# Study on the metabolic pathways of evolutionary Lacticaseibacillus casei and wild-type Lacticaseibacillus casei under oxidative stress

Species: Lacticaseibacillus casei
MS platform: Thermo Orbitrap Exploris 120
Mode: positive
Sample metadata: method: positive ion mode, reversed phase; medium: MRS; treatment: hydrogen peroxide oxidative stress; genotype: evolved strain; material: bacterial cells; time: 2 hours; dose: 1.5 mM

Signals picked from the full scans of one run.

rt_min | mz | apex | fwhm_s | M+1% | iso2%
0.02 | 87.0040 | 6.6e6 | 1 | - | -
0.02 | 97.9687 | 4.3e6 | 1 | - | -
0.02 | 318.8865 | 2.6e6 | 2 | - | -
0.02 | 328.9153 | 1.5e7 | 1 | 13 | -
0.02 | 89.0083 | 1.3e7 | 1 | 3 | 20
0.02 | 112.0179 | 1.2e7 | 2 | - | -
0.02 | 97.5143 | 1.2e7 | 1 | 4 | 5
0.02 | 180.9897 | 1.1e7 | 1 | - | -
0.02 | 139.9632 | 9.8e6 | 1 | 3 | 12
0.02 | 99.0137 | 9.7e6 | 1 | - | -
0.02 | 110.5218 | 9.4e6 | 2 | - | -
0.02 | 90.0069 | 8.0e6 | 2 | - | -
0.02 | 109.0223 | 7.5e6 | 1 | 14 | -
0.02 | 138.4799 | 6.8e6 | 1 | - | -
0.02 | 186.9809 | 6.3e6 | 2 | - | -
0.02 | 118.5276 | 5.4e6 | 2 | - | -
0.02 | 285.8933 | 5.4e6 | 1 | - | -
0.02 | 126.9719 | 5.2e6 | 1 | - | -
0.02 | 305.8994 | 5.0e6 | 1 | - | -
0.02 | 90.0053 | 4.9e6 | 2 | - | -
0.02 | 142.9620 | 4.3e6 | 1 | 18 | 11
0.02 | 140.9616 | 4.2e6 | 1 | - | -
0.02 | 98.0136 | 4.1e6 | 1 | - | -
0.02 | 195.9934 | 3.9e6 | 1 | - | -
0.02 | 144.9821 | 3.8e6 | 2 | - | -
0.02 | 181.9882 | 3.8e6 | 1 | - | -
0.02 | 143.9591 | 3.4e6 | 1 | - | -
0.02 | 111.9683 | 3.2e6 | 2 | - | -
0.02 | 149.9879 | 3.2e6 | 1 | - | -
0.02 | 246.8622 | 3.2e6 | 1 | - | -
0.02 | 116.5241 | 3.1e6 | 1 | - | -
0.02 | 286.8916 | 3.1e6 | 1 | - | -
0.02 | 131.9741 | 2.7e6 | 2 | - | -
0.02 | 111.5218 | 2.5e6 | 2 | - | -
0.02 | 167.9984 | 2.5e6 | 1 | - | -
0.02 | 109.5215 | 2.5e6 | 2 | - | -
0.02 | 99.0122 | 2.4e6 | 1 | - | -
0.02 | 142.9589 | 2.4e6 | 2 | - | -
0.02 | 140.9957 | 2.3e6 | 1 | - | -
0.02 | 304.8915 | 2.2e6 | 2 | - | -
0.02 | 96.0109 | 2.2e6 | 1 | - | -
0.02 | 276.8965 | 2.1e6 | 2 | - | -
0.02 | 200.0003 | 1.9e6 | 1 | - | -
0.04 | 76.0393 | 2.7e6 | 4 | - | -
0.05 | 89.0084 | 3.0e6 | 4 | - | -
0.09 | 91.5046 | 3.6e6 | 2 | - | -
0.10 | 88.0757 | 4.2e6 | 3 | - | -
0.11 | 91.5046 | 3.6e6 | 5 | - | -
0.11 | 76.0393 | 2.4e6 | 7 | - | -
0.14 | 111.0202 | 8.5e6 | 4 | - | -
0.14 | 88.5091 | 5.2e6 | 3 | - | -
0.16 | 97.5143 | 2.1e6 | 6 | - | -
0.17 | 118.0862 | 7.0e6 | 7 | - | -
0.18 | 111.0202 | 8.5e6 | 3 | - | -
0.19 | 113.9637 | 7.0e6 | 4 | - | -
0.19 | 77.9988 | 4.3e6 | 1 | - | -
0.23 | 76.0394 | 2.3e6 | 4 | - | -
0.24 | 88.0757 | 4.4e6 | 8 | - | -
0.25 | 97.5144 | 1.9e6 | 4 | - | -
0.26 | 118.0863 | 6.5e6 | 2 | - | -
0.26 | 113.9637 | 6.2e6 | 2 | - | -
0.26 | 91.5046 | 3.7e6 | 15 | - | -
0.26 | 111.0202 | 8.5e6 | 6 | - | -
0.28 | 88.0757 | 4.4e6 | 3 | - | -
0.28 | 282.9103 | 1.9e6 | 28 | - | -
0.29 | 113.9636 | 6.0e6 | 2 | - | -
0.31 | 100.5099 | 2.6e6 | 3 | - | -
0.32 | 99.5122 | 7.2e6 | 10 | - | -
0.32 | 88.0757 | 4.5e6 | 3 | - | -
0.32 | 77.9988 | 4.0e6 | 6 | - | -
0.33 | 88.5091 | 4.7e6 | 7 | - | -
0.33 | 113.9637 | 6.0e6 | 3 | - | -
0.37 | 118.0862 | 6.6e6 | 6 | - | -
0.37 | 88.5091 | 4.3e6 | 3 | - | -
0.39 | 118.0862 | 7.0e6 | 3 | - | -
0.39 | 113.9636 | 5.3e6 | 2 | - | -
0.39 | 77.9987 | 3.4e6 | 3 | - | -
0.42 | 113.9636 | 5.4e6 | 2 | - | -
0.42 | 88.5091 | 4.3e6 | 1 | - | -
0.42 | 111.0202 | 7.9e6 | 2 | - | -
0.44 | 111.0202 | 8.0e6 | 4 | - | -
0.44 | 88.0757 | 4.3e6 | 12 | - | -
0.46 | 99.5122 | 6.2e6 | 5 | - | -
0.46 | 113.9637 | 6.0e6 | 3 | - | -
0.46 | 88.5091 | 4.7e6 | 3 | 11 | -
0.46 | 77.9988 | 3.8e6 | 5 | - | -
0.46 | 76.0393 | 2.0e6 | 12 | - | -
0.48 | 82.5370 | 1.2e7 | 1 | - | -
0.48 | 102.1151 | 3.1e6 | 4 | - | -
0.48 | 93.6019 | 2.6e6 | 4 | - | -
0.48 | 174.1362 | 2.6e6 | 3 | 27 | -
0.48 | 110.0085 | 6.0e6 | 1 | - | -
0.48 | 85.0886 | 2.2e6 | 4 | - | -
0.49 | 70.0126 | 1.5e7 | 1 | - | -
0.49 | 202.6288 | 5.1e6 | 3 | 20 | -
0.49 | 98.0135 | 9.1e6 | 1 | - | -
0.49 | 79.0179 | 6.5e6 | 1 | - | -
0.49 | 112.0062 | 5.8e6 | 1 | - | -
0.49 | 83.5170 | 4.7e6 | 1 | - | -
0.49 | 91.0274 | 4.6e6 | 1 | - | -
0.49 | 146.1652 | 4.1e6 | 3 | 9 | -
0.49 | 266.6579 | 3.7e6 | 3 | 31 | -
0.49 | 138.1075 | 2.3e6 | 3 | - | -
0.49 | 365.2758 | 2.3e6 | 3 | - | -
0.50 | 203.2230 | 1.2e7 | 3 | 14 | -
0.50 | 308.2180 | 2.9e6 | 2 | - | -
0.50 | 244.9467 | 2.7e6 | 3 | - | -
0.50 | 207.1107 | 2.0e6 | 4 | - | -
0.50 | 84.9597 | 1.2e7 | 1 | - | -
0.50 | 195.6209 | 2.6e6 | 4 | - | -
0.50 | 271.9160 | 2.3e6 | 3 | - | -
0.51 | 79.0179 | 1.4e7 | 1 | - | -
0.51 | 103.1229 | 7.7e6 | 1 | - | -
0.51 | 216.6318 | 4.5e6 | 3 | - | -
0.51 | 272.9417 | 4.0e6 | 3 | - | -
0.51 | 92.5223 | 4.0e6 | 3 | - | -
0.51 | 178.1079 | 2.4e6 | 3 | - | -
0.51 | 173.6260 | 2.0e6 | 3 | - | -
0.51 | 91.0141 | 2.0e6 | 3 | - | -
0.51 | 187.6291 | 1.9e6 | 3 | - | -
0.51 | 284.1716 | 1.9e6 | 3 | - | -
0.51 | 86.0964 | 1.3e7 | 2 | 7 | -
0.51 | 94.5468 | 1.3e7 | 3 | - | -
0.51 | 111.0095 | 1.1e7 | 3 | 9 | -
0.51 | 91.0275 | 1.0e7 | 3 | - | -
0.51 | 280.9932 | 7.9e6 | 2 | 16 | 18
0.51 | 100.0243 | 6.2e6 | 3 | - | -
0.51 | 149.9528 | 3.6e6 | 3 | - | -
0.51 | 185.1033 | 3.4e6 | 4 | - | -
0.51 | 256.9396 | 3.1e6 | 2 | - | -
0.51 | 246.1323 | 2.7e6 | 4 | - | -
0.51 | 138.5107 | 2.2e6 | 3 | - | -
0.51 | 117.9975 | 2.2e6 | 3 | - | -
0.52 | 97.9913 | 1.2e7 | 3 | - | -
0.52 | 270.9196 | 1.1e7 | 2 | - | -
0.52 | 143.9968 | 1.0e7 | 3 | - | -
0.52 | 257.9771 | 9.9e6 | 3 | 14 | 15
0.52 | 254.9420 | 9.8e6 | 2 | - | -
0.52 | 295.9686 | 9.7e6 | 2 | - | -
0.52 | 102.5527 | 7.4e6 | 3 | - | -
0.52 | 112.9668 | 7.1e6 | 3 | - | -
0.52 | 75.0323 | 6.2e6 | 3 | - | -
0.52 | 255.9448 | 6.1e6 | 3 | - | -
0.52 | 198.9400 | 5.3e6 | 2 | - | -
0.52 | 190.9793 | 5.2e6 | 3 | - | -
0.52 | 272.9525 | 4.9e6 | 3 | 24 | 20
0.52 | 110.5415 | 4.7e6 | 3 | - | -
0.52 | 216.9506 | 4.7e6 | 3 | - | -
0.52 | 129.0201 | 4.6e6 | 3 | - | -
0.52 | 99.5311 | 4.2e6 | 3 | - | -
0.52 | 214.9176 | 3.7e6 | 3 | - | -
0.52 | 95.5455 | 3.4e6 | 3 | - | -
0.52 | 72.0279 | 3.2e6 | 3 | - | -
0.52 | 70.5143 | 3.0e6 | 3 | - | -
0.52 | 158.9722 | 2.7e6 | 3 | - | -
0.52 | 90.0282 | 2.7e6 | 2 | - | -
0.52 | 124.0863 | 2.6e6 | 3 | - | -
0.52 | 86.5056 | 2.6e6 | 2 | - | -
0.52 | 127.0028 | 2.5e6 | 2 | - | -
0.52 | 353.9470 | 2.3e6 | 2 | - | -
0.52 | 89.5449 | 2.3e6 | 3 | - | -
0.52 | 263.9333 | 2.2e6 | 2 | - | -
0.52 | 209.6240 | 2.0e6 | 3 | - | -
0.52 | 91.5423 | 2.0e6 | 3 | - | -
0.52 | 138.0662 | 2.0e6 | 3 | - | -
0.52 | 266.1611 | 1.9e6 | 3 | - | -
0.52 | 266.1790 | 1.9e6 | 3 | - | -
0.52 | 72.0808 | 1.9e6 | 4 | - | -
0.52 | 109.5216 | 1.3e7 | 2 | - | -
0.52 | 103.1230 | 1.1e7 | 1 | - | -
0.52 | 102.5708 | 9.8e6 | 3 | - | -
0.52 | 82.0191 | 6.7e6 | 3 | - | -
0.52 | 89.5099 | 5.5e6 | 3 | - | -
0.52 | 77.5003 | 5.4e6 | 3 | - | -
0.52 | 133.5842 | 5.3e6 | 3 | - | -
0.52 | 169.0458 | 5.1e6 | 3 | - | -
0.52 | 102.5355 | 4.7e6 | 3 | - | -
0.52 | 142.5895 | 4.6e6 | 3 | - | -
0.52 | 84.0376 | 4.4e6 | 3 | - | -
0.52 | 175.0896 | 3.5e6 | 2 | - | -
0.52 | 213.6139 | 3.4e6 | 4 | 23 | -
0.52 | 130.4919 | 3.2e6 | 2 | - | -
0.52 | 181.5998 | 3.0e6 | 2 | - | -
0.52 | 182.9024 | 2.9e6 | 3 | - | -
0.52 | 139.0179 | 2.7e6 | 3 | - | -
0.52 | 192.9762 | 2.6e6 | 3 | - | -
0.52 | 139.0979 | 2.4e6 | 3 | - | -
0.52 | 72.0090 | 2.4e6 | 3 | - | -
0.52 | 71.5295 | 2.4e6 | 2 | - | -
0.52 | 229.8931 | 2.3e6 | 2 | - | -
0.52 | 111.0391 | 2.2e6 | 3 | - | -
0.52 | 146.0868 | 2.2e6 | 2 | - | -
0.52 | 112.0869 | 2.0e6 | 3 | - | -
0.52 | 168.0999 | 1.9e6 | 2 | - | -
0.53 | 131.0815 | 2.2e6 | 3 | - | -
0.53 | 115.5786 | 2.7e6 | 2 | - | -
0.54 | 218.1499 | 1.4e7 | 3 | 11 | -
0.54 | 265.1758 | 1.0e7 | 3 | - | -
0.54 | 146.0813 | 9.2e6 | 1 | - | -
0.54 | 213.0982 | 9.1e6 | 2 | 7 | -
